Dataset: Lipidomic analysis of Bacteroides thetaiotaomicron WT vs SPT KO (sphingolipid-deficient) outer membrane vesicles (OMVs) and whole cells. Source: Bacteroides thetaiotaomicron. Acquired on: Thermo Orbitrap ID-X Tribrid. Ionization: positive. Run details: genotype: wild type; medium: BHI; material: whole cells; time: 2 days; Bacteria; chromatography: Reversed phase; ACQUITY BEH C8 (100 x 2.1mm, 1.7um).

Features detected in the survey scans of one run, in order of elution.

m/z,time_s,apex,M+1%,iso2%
1080.687,463,1.0e5,-,-
659.498,463,9.8e4,-,-
1389.930,463,8.9e4,154,-
1055.606,463,7.4e4,-,-
684.410,463,3.8e5,62,-
995.142,463,3.8e5,93,-
1312.868,463,3.5e5,102,-
695.401,463,3.0e5,84,-
992.133,463,2.7e5,51,-
1331.843,463,2.3e5,115,-
600.520,463,2.1e5,56,-
1282.902,463,2.1e5,156,-
1272.414,463,2.0e5,-,-
1232.936,463,2.0e5,65,-
734.533,463,1.7e5,-,-
1009.673,463,1.1e5,-,-
711.409,463,1.1e5,-,-
1382.950,463,9.1e4,-,-
1316.372,463,7.4e4,-,-
724.512,463,6.8e4,-,-
1072.705,463,3.2e5,-,-
1061.212,463,2.6e5,-,-
1365.411,463,2.2e5,-,-
1379.439,463,1.8e5,-,-
1470.001,463,1.6e5,106,-
1356.924,463,1.5e5,100,-
1400.919,463,1.4e5,102,-
1368.419,463,1.3e5,-,-
1386.388,463,1.3e5,121,-
762.962,463,1.3e5,-,-
795.502,463,1.2e5,-,-
1065.654,463,1.1e5,126,-
1379.941,463,1.1e5,-,-
1383.882,463,1.1e5,-,-
1091.176,463,1.1e5,94,-
1080.155,463,1.0e5,-,-
434.882,463,9.3e4,-,-
614.511,463,9.0e4,-,-
1367.415,463,8.5e4,-,-
754.477,464,2.6e5,-,-
